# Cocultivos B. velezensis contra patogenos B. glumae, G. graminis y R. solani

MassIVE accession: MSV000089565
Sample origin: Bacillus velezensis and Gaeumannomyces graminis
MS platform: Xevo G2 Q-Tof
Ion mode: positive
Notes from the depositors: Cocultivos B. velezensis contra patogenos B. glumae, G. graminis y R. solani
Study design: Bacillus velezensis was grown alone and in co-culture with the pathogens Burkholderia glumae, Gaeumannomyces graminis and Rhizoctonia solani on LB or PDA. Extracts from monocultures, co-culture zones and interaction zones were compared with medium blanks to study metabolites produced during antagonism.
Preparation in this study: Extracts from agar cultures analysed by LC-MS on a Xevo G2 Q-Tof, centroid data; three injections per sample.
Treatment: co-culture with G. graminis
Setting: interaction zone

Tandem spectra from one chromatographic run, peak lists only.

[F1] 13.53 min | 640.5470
{"mz": [71.0904, 73.0672, 83.0881, 85.1047, 87.0467, 89.0628, 90.0680, 97.1044, 99.1213, 111.1210, 113.1385, 117.0917, 131.0714, 133.0889, 134.0906, 135.0995, 177.1177, 237.0815, 438.1984, 440.2083, 472.1919, 472.2170, 473.1875], "abundance": [5, 3, 2, 15, 8, 100, 5, 12, 2, 3, 2, 3, 3, 45, 3, 3, 13, 5, 10, 3, 9, 3, 2]}

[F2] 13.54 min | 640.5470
{"mz": [57.0714, 71.0894, 83.0893, 85.1044, 87.0468, 89.0628, 90.0676, 97.1031, 99.1185, 111.1211, 117.0922, 133.0905, 134.0932, 177.1164, 237.0909, 277.0883, 438.1980, 472.1877, 474.1730], "abundance": [3, 7, 5, 16, 5, 100, 4, 7, 3, 2, 5, 39, 4, 8, 3, 4, 11, 8, 3]}

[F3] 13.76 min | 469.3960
{"mz": [107.0897, 116.0561, 117.9583, 144.9864, 144.9965, 171.0266, 172.0132, 172.1203, 173.0233, 173.1306, 183.0017, 197.9505, 198.9475, 199.9487, 212.0320, 228.9159, 230.9171, 252.0907, 253.0876, 261.8944, 263.8832, 266.1007, 268.0918, 278.0802, 278.1103, 279.9090, 280.1006, 281.1088, 314.0902, 315.0902, 325.1895, 469.3948], "abundance": [1, 3, 1, 2, 1, 1, 2, 6, 2, 1, 1, 4, 1, 1, 1, 4, 1, 1, 1, 4, 1, 1, 1, 1, 1, 1, 20, 3, 3, 2, 1, 100]}

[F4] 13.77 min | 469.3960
{"mz": [107.0873, 116.0570, 117.0672, 117.9554, 145.9975, 161.0170, 166.9881, 171.0076, 172.0176, 172.1210, 173.0220, 173.1272, 174.0321, 186.0255, 197.0168, 197.9505, 215.9596, 224.0358, 225.0428, 226.0627, 228.9126, 230.9111, 253.0922, 261.8958, 263.8861, 266.0980, 268.1041, 278.0906, 279.1072, 279.9643, 280.1003, 281.1033, 281.1281, 314.0924, 315.0952, 469.3954], "abundance": [1, 7, 1, 1, 1, 1, 1, 1, 1, 8, 3, 1, 1, 1, 1, 5, 1, 1, 1, 1, 6, 1, 2, 8, 3, 1, 2, 1, 3, 1, 20, 5, 1, 2, 1, 100]}

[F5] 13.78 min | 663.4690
{"mz": [124.0911, 251.0537, 327.0840, 328.0881, 383.1478, 384.1502, 439.2116, 440.2150, 495.2751, 496.2780, 497.2784, 551.3386, 552.3445], "abundance": [3, 2, 36, 6, 59, 10, 89, 19, 100, 30, 3, 10, 3]}

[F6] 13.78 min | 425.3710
{"mz": [81.0739, 95.0933, 97.1079, 100.0775, 105.0749, 109.1032, 117.0680, 118.0551, 119.0910, 123.1210, 129.1335, 133.0609, 133.1035, 148.0707, 149.0504, 151.0449, 159.1232, 170.1621, 175.0029, 183.1223, 185.1599, 190.1005, 200.0244, 223.0622, 228.0961, 264.0901, 283.2435, 313.0624, 317.1899, 324.9898, 325.9633, 327.0987, 333.1306, 349.8036, 360.1628, 425.3698], "abundance": [3, 6, 3, 3, 4, 7, 4, 3, 3, 3, 3, 3, 3, 3, 14, 4, 3, 3, 3, 3, 4, 3, 3, 3, 3, 3, 3, 3, 4, 3, 4, 4, 3, 3, 3, 100]}

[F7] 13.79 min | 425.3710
{"mz": [81.0755, 83.0905, 85.1027, 93.0742, 95.0902, 116.0511, 119.0844, 125.0948, 133.0193, 133.1043, 136.1228, 142.8231, 149.0496, 164.0836, 165.0918, 166.0990, 191.0158, 217.0279, 223.0458, 225.0664, 235.1321, 251.0708, 251.0886, 255.1879, 268.2130, 318.3382, 349.1921, 355.9196, 362.1540, 384.9957, 425.3719], "abundance": [9, 6, 4, 4, 12, 4, 4, 4, 4, 4, 6, 4, 8, 5, 4, 4, 4, 4, 4, 4, 4, 4, 4, 4, 5, 5, 5, 4, 4, 4, 100]}

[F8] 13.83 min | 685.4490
{"mz": [123.1150, 201.0484, 201.0700, 219.0666, 220.1752, 281.1014, 303.1081, 319.1378, 330.1125, 334.1682, 338.2979, 350.1852, 369.3365, 372.1570, 375.1701, 418.1953, 482.2846, 484.2997, 495.2420, 495.2994, 496.3004, 497.2917, 529.2404, 685.4493], "abundance": [1, 1, 1, 1, 1, 1, 1, 1, 1, 1, 1, 1, 1, 2, 1, 1, 1, 1, 1, 1, 3, 1, 2, 100]}

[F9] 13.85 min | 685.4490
{"mz": [173.0215, 280.0820, 304.2426, 359.1688, 368.6792, 375.2198, 484.2652, 496.2735, 505.7853, 513.4171, 530.2887, 591.2989, 626.4546, 642.3828, 654.3887, 685.4470], "abundance": [1, 1, 1, 1, 1, 1, 1, 1, 1, 1, 1, 1, 1, 1, 1, 100]}

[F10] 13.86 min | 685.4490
{"mz": [199.0615, 268.1098, 288.2079, 319.1638, 333.1539, 355.0824, 478.3159, 484.2861, 496.2939, 530.2429, 530.2929, 654.3710, 685.4482], "abundance": [1, 1, 1, 1, 1, 1, 1, 1, 1, 1, 1, 1, 100]}

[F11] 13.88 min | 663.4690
{"mz": [251.0526, 327.0843, 328.0881, 383.1469, 384.1506, 439.2103, 440.2142, 441.2174, 495.2738, 496.2775, 497.2793, 551.3365, 552.3403], "abundance": [2, 36, 5, 60, 13, 89, 25, 2, 100, 34, 4, 13, 4]}

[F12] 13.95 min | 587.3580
{"mz": [170.0084, 171.0217, 210.0350, 211.0466, 223.0452, 224.0544, 225.0574, 226.0562, 278.1019, 280.1027, 331.1270, 346.1633, 358.1651, 360.1659, 373.1768, 374.1810, 375.1760, 385.1770, 386.1800, 387.1761, 388.1798, 419.1660, 420.1679, 421.1639, 422.1684], "abundance": [4, 4, 3, 3, 5, 10, 6, 3, 16, 6, 3, 3, 9, 3, 47, 9, 15, 100, 19, 41, 4, 70, 17, 34, 4]}

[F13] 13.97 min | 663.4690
{"mz": [251.0518, 327.0842, 328.0875, 383.1472, 384.1515, 439.2113, 440.2139, 441.2168, 495.2751, 496.2782, 497.2807, 551.3408, 552.3403], "abundance": [2, 37, 5, 60, 10, 85, 20, 2, 100, 28, 2, 10, 3]}

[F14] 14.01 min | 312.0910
{"mz": [79.0594, 80.0617, 91.0587, 93.0647, 95.0912, 105.0739, 106.0883, 107.0909, 108.0826, 115.9585, 116.9814, 117.9563, 117.9899, 118.9698, 119.9858, 128.9750, 140.9834, 142.9801, 142.9982, 155.9970, 156.9963, 159.0268, 159.9780, 170.0034, 170.0134, 170.0233, 171.0254, 172.0296, 173.0251, 183.0159, 197.0446, 212.0490, 251.0977, 253.0892, 278.0970, 280.1039], "abundance": [14, 24, 40, 10, 24, 49, 14, 96, 14, 31, 20, 54, 21, 19, 16, 17, 16, 10, 10, 26, 12, 14, 11, 12, 15, 14, 100, 19, 17, 23, 10, 10, 21, 10, 44, 11]}

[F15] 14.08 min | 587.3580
{"mz": [170.0126, 210.0310, 223.0434, 224.0541, 225.0555, 226.0552, 278.1017, 280.0999, 305.1124, 358.1638, 373.1772, 375.1778, 383.1615, 385.1769, 386.1805, 387.1768, 388.1771, 419.1655, 420.1694, 421.1646, 422.1645], "abundance": [5, 2, 5, 7, 3, 2, 6, 3, 3, 6, 7, 2, 4, 100, 20, 38, 3, 50, 12, 24, 2]}

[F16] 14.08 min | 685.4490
{"mz": [97.1067, 107.0874, 109.0143, 140.1768, 160.0191, 174.0362, 193.1359, 209.0641, 226.0545, 232.1758, 247.9593, 251.1562, 262.9465, 268.0706, 278.1055, 279.1109, 306.6760, 347.2204, 375.1419, 387.3412, 483.2232, 483.2544, 484.2910, 496.3033, 497.2954, 505.4059, 517.1376, 526.3109, 530.2662, 531.2740, 541.3260, 571.4731, 603.9484, 607.8111, 608.4715, 685.4518], "abundance": [5, 6, 6, 2, 3, 2, 4, 4, 6, 3, 2, 3, 2, 2, 6, 3, 3, 2, 2, 4, 3, 3, 8, 19, 5, 2, 3, 3, 7, 3, 4, 3, 3, 5, 2, 100]}

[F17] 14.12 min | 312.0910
{"mz": [77.0451, 91.0567, 92.0592, 93.0728, 102.9514, 105.0743, 106.0803, 107.0884, 108.0837, 115.9588, 116.9788, 117.9573, 117.9843, 127.9739, 129.0744, 132.0863, 133.1040, 140.9881, 148.9393, 154.9998, 155.9931, 156.9947, 168.9986, 170.0211, 171.0260, 172.0004, 172.0244, 173.0277, 173.0437, 182.0072, 183.0010, 223.0473, 224.0583, 251.0939, 278.1011, 280.1060], "abundance": [20, 39, 17, 36, 27, 50, 20, 100, 19, 38, 19, 17, 17, 16, 19, 16, 25, 29, 25, 24, 36, 16, 33, 33, 68, 18, 31, 60, 16, 16, 31, 17, 23, 21, 40, 18]}

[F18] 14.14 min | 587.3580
{"mz": [170.0137, 210.0309, 223.0457, 224.0547, 226.0561, 278.1018, 280.1076, 305.1137, 358.1638, 373.1768, 383.1609, 385.1785, 386.1811, 387.1773, 388.1828, 419.1660, 420.1696, 421.1657, 422.1646], "abundance": [5, 2, 4, 7, 2, 5, 3, 3, 4, 4, 6, 100, 16, 33, 4, 41, 7, 17, 3]}

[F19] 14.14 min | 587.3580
{"mz": [170.0134, 210.0306, 223.0436, 224.0522, 225.0577, 278.1014, 280.1073, 305.1147, 358.1666, 373.1797, 375.1761, 383.1582, 385.1775, 386.1819, 387.1762, 388.1824, 419.1663, 420.1693, 421.1654], "abundance": [4, 2, 4, 4, 2, 5, 3, 3, 3, 5, 2, 5, 100, 18, 31, 4, 39, 6, 17]}

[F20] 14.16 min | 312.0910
{"mz": [77.0440, 79.0583, 91.0572, 93.0731, 95.0881, 105.0733, 106.0699, 106.0957, 107.0903, 108.0926, 115.9599, 116.9679, 117.9885, 119.9818, 130.9969, 148.9390, 154.9987, 155.9924, 156.9962, 157.9945, 169.0031, 170.0144, 171.0292, 172.0179, 173.0253, 182.0026, 183.0311, 197.0327, 224.0475, 251.0844, 253.0830, 266.1024, 269.1274, 278.0999, 279.1029, 280.1034], "abundance": [14, 28, 84, 11, 11, 53, 35, 18, 100, 14, 38, 15, 36, 11, 12, 20, 20, 15, 12, 22, 42, 31, 44, 58, 43, 12, 11, 12, 38, 15, 13, 11, 20, 60, 25, 15]}

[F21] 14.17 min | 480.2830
{"mz": [107.0899, 170.0186, 171.0257, 172.0215, 173.0239, 224.0525, 251.0905, 253.0894, 266.1028, 267.1205, 276.0883, 278.1030, 279.1075, 280.1018, 281.1073, 312.0916, 313.0955, 314.0903], "abundance": [2, 9, 8, 4, 2, 4, 7, 3, 3, 3, 3, 100, 15, 43, 4, 21, 2, 9]}

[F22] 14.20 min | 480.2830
{"mz": [169.0076, 170.0178, 171.0249, 172.0166, 223.0476, 224.0499, 251.0904, 253.0931, 266.1038, 267.1228, 276.0874, 278.1027, 279.1082, 280.1016, 281.1063, 312.0915, 313.0988, 314.0902], "abundance": [3, 9, 7, 3, 2, 3, 6, 2, 2, 3, 4, 100, 15, 45, 3, 15, 3, 6]}

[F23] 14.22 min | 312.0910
{"mz": [79.0568, 88.0790, 91.0570, 93.0733, 102.9504, 104.0516, 105.0723, 107.0906, 115.0611, 115.9550, 116.9562, 116.9716, 118.9749, 119.0945, 133.1046, 134.0955, 137.0567, 140.9865, 154.9815, 154.9929, 169.0043, 169.0219, 170.0225, 172.0129, 172.0276, 173.0283, 198.0122, 202.0849, 208.0180, 210.0276, 213.0303, 222.0429, 223.0570, 251.0872, 278.1111, 280.0984], "abundance": [57, 20, 100, 25, 31, 11, 16, 48, 20, 12, 11, 12, 15, 14, 13, 16, 24, 13, 16, 10, 13, 15, 54, 18, 14, 14, 13, 17, 15, 12, 10, 20, 16, 18, 61, 32]}

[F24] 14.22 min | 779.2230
{"mz": [131.0864, 227.2012, 268.0021, 283.0535, 346.0308, 417.1404, 418.1567, 439.3887, 549.3383, 566.2920, 579.2685, 612.2631, 613.2818, 634.4449, 690.0284, 779.2213], "abundance": [1, 2, 1, 1, 1, 1, 1, 1, 1, 1, 1, 3, 1, 1, 1, 100]}

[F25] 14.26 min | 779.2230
{"mz": [73.0502, 158.1017, 159.1073, 172.8817, 234.9737, 268.0275, 269.9803, 272.3308, 281.0582, 339.0385, 341.0188, 356.0719, 472.2268, 473.2608, 549.3527, 566.2849, 578.2723, 612.2471, 612.2739, 613.2615, 697.8795, 707.4015, 764.3391, 777.5688, 779.2217], "abundance": [1, 1, 1, 1, 1, 1, 1, 1, 1, 1, 1, 1, 1, 1, 1, 1, 1, 1, 3, 1, 1, 1, 1, 1, 100]}

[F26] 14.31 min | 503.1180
{"mz": [73.0511, 147.0718, 148.0732, 149.0493, 149.0721, 150.0548, 200.0675, 210.0406, 221.0920, 224.0575, 225.0462, 248.9919, 250.9751, 265.0249, 266.0282, 266.9994, 277.0885, 281.0585, 282.0593, 283.0583, 290.1156, 299.0721, 301.0611, 320.1498, 326.9759, 327.0233, 327.9734, 328.9791, 329.9633, 332.1523, 335.1817, 366.1407, 385.2917, 420.2392, 461.9655, 471.2961], "abundance": [3, 36, 9, 44, 5, 4, 3, 3, 5, 4, 3, 5, 3, 52, 3, 3, 4, 100, 15, 15, 3, 3, 3, 15, 20, 4, 7, 6, 4, 10, 3, 6, 3, 4, 4, 5]}

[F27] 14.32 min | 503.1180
{"mz": [73.0488, 91.0518, 116.9612, 123.1283, 132.0041, 147.0717, 148.0694, 149.0509, 151.1144, 170.1932, 192.9815, 196.0288, 198.0504, 209.0129, 214.0373, 216.2458, 221.0939, 223.0517, 228.0558, 250.9737, 252.9717, 265.0282, 266.0381, 267.0223, 281.0576, 281.0925, 282.0565, 283.0594, 320.1572, 324.9897, 326.9720, 330.1403, 332.1536, 337.1629, 406.1292, 485.2865], "abundance": [28, 5, 4, 5, 12, 73, 9, 42, 4, 10, 7, 8, 7, 5, 12, 5, 9, 5, 4, 6, 9, 50, 6, 9, 100, 15, 42, 9, 26, 8, 57, 13, 40, 4, 6, 8]}

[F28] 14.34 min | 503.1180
{"mz": [73.0457, 119.0888, 131.0324, 147.0698, 148.0707, 149.0462, 149.0668, 170.0255, 172.0432, 190.0999, 199.0431, 199.0530, 212.0719, 213.0349, 214.0484, 221.0851, 248.0524, 248.9883, 250.9928, 252.9538, 253.1055, 265.0310, 266.0173, 267.0255, 281.0553, 282.0656, 284.0424, 295.1317, 320.1514, 326.9765, 327.9794, 332.1514, 340.9449, 366.1408, 389.1242, 488.3041], "abundance": [6, 4, 5, 37, 19, 40, 13, 12, 7, 16, 6, 8, 6, 6, 10, 18, 8, 7, 5, 10, 7, 18, 5, 13, 100, 21, 4, 5, 62, 46, 12, 31, 5, 17, 4, 13]}

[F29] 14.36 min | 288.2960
{"mz": [57.0753, 70.0673, 71.0941, 72.0908, 72.0967, 79.0568, 85.1052, 86.0653, 88.0789, 89.0871, 90.9187, 102.1012, 106.0898, 107.0952, 131.0865, 135.0835, 137.0605, 164.0666, 172.1162, 175.0297, 178.9703, 196.1876, 206.9895, 207.0048, 207.0263, 210.9919, 224.0346, 226.2488, 229.0229, 244.2675, 249.0012, 250.9752, 270.2709, 271.2903, 276.0821, 277.1089], "abundance": [5, 28, 7, 4, 4, 5, 8, 12, 100, 4, 4, 7, 51, 9, 4, 4, 4, 6, 4, 4, 5, 5, 4, 6, 4, 5, 3, 4, 6, 5, 7, 3, 4, 4, 4, 5]}

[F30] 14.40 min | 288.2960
{"mz": [70.0642, 70.0700, 70.0750, 71.0746, 85.1060, 88.0810, 89.0806, 102.0947, 106.0912, 107.0633, 108.0936, 131.0801, 154.1331, 159.1224, 191.0949, 192.9873, 203.0000, 205.0264, 212.1530, 240.9550, 248.9997, 250.9801, 252.9579, 270.2944, 271.2931, 288.2966], "abundance": [5, 6, 7, 17, 9, 100, 6, 12, 58, 6, 5, 6, 9, 5, 7, 5, 5, 7, 5, 5, 5, 7, 5, 31, 6, 75]}

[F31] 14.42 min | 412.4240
{"mz": [95.0878, 107.0883, 116.9807, 150.9691, 159.0277, 161.0234, 171.0275, 173.0259, 205.0166, 212.2428, 227.2064, 228.2070, 230.2535, 231.2576], "abundance": [6, 6, 5, 3, 17, 4, 16, 3, 10, 28, 9, 2, 100, 13]}

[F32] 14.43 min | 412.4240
{"mz": [81.0750, 95.0901, 107.0881, 116.9805, 159.0273, 161.0251, 171.0273, 173.0259, 205.0173, 212.2437, 213.2499, 227.2062, 230.2541, 231.2564], "abundance": [2, 4, 4, 5, 18, 3, 13, 2, 7, 26, 2, 11, 100, 13]}

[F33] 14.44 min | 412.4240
{"mz": [95.0888, 107.0884, 116.9793, 150.9688, 159.0278, 161.0272, 171.0280, 205.0157, 212.2435, 213.2506, 227.2060, 230.2541, 231.2567], "abundance": [3, 2, 3, 4, 12, 3, 13, 5, 18, 3, 11, 100, 12]}

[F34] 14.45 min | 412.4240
{"mz": [96.9178, 105.0735, 107.0888, 116.9826, 159.0274, 161.0225, 171.0273, 205.0184, 212.2435, 213.2450, 227.2101, 228.2065, 230.2537, 231.2589], "abundance": [2, 2, 6, 3, 18, 3, 12, 5, 27, 2, 8, 2, 100, 11]}

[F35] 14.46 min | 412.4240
{"mz": [74.0525, 79.0576, 85.1020, 93.0724, 95.0907, 107.0857, 116.9789, 150.9609, 154.9991, 159.0279, 171.0266, 205.0182, 212.2434, 213.2463, 227.2054, 230.2535, 231.2595], "abundance": [2, 3, 2, 2, 4, 2, 5, 2, 2, 17, 12, 8, 24, 5, 13, 100, 13]}

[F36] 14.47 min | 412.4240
{"mz": [95.0893, 107.0902, 116.0555, 116.9797, 118.9792, 142.9955, 150.9723, 159.0270, 161.0256, 171.0294, 205.0180, 212.2442, 213.2499, 227.2073, 230.2531, 231.2602, 394.4137], "abundance": [4, 2, 4, 4, 2, 2, 3, 15, 2, 9, 5, 20, 2, 6, 100, 5, 4]}

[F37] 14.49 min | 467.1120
{"mz": [73.0504, 83.0692, 99.0541, 99.0978, 109.0269, 111.0857, 117.0722, 118.0659, 130.1610, 131.0884, 140.0021, 140.9732, 141.0674, 173.0276, 177.0649, 190.9922, 200.1057, 215.0324, 236.9786, 258.0408, 263.1400, 267.0853, 272.3048, 280.0778, 280.1030, 298.3081, 299.3236, 306.9959, 314.0851, 394.1632, 420.2365, 421.2384, 427.1465, 467.1173], "abundance": [5, 6, 5, 13, 5, 6, 5, 5, 6, 6, 6, 5, 6, 5, 7, 5, 6, 6, 22, 5, 19, 6, 5, 5, 8, 17, 5, 5, 5, 5, 5, 5, 8, 100]}

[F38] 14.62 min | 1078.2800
{"mz": [1077.2823, 1078.2831], "abundance": [81, 100]}

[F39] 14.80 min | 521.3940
{"mz": [81.0740, 95.0886, 109.1051, 127.1165, 170.0159, 171.0239, 172.0262, 174.0302, 199.0490, 210.0362, 211.0412, 212.0417, 222.0317, 223.0459, 252.0863, 253.0966, 254.0989, 267.0972, 278.1005, 305.1408, 307.1387, 320.1519, 321.1533, 322.1499, 327.2621, 330.1358, 331.1418, 332.1493, 333.1518, 334.1492, 335.1513, 355.2953, 366.1386, 367.1453, 368.1365, 369.1380], "abundance": [3, 4, 4, 8, 13, 6, 14, 4, 3, 5, 4, 5, 3, 8, 5, 6, 7, 3, 4, 5, 4, 37, 9, 19, 3, 11, 3, 100, 23, 59, 9, 4, 26, 6, 14, 4]}

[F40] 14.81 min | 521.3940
{"mz": [95.0891, 107.0882, 127.1159, 131.9802, 148.9403, 155.1456, 159.0095, 170.0180, 171.0128, 172.0072, 172.0300, 211.0468, 223.0501, 224.0353, 224.0582, 252.0876, 254.0980, 255.0920, 278.0999, 305.1338, 307.1381, 320.1521, 321.1536, 322.1486, 323.1567, 327.2566, 330.1340, 332.1504, 333.1544, 334.1503, 335.1601, 355.2893, 366.1366, 367.1444, 368.1387, 369.1341], "abundance": [5, 5, 10, 4, 4, 7, 4, 13, 4, 5, 5, 4, 7, 4, 5, 8, 5, 5, 6, 5, 6, 32, 10, 26, 4, 5, 7, 100, 21, 65, 5, 4, 19, 6, 19, 6]}
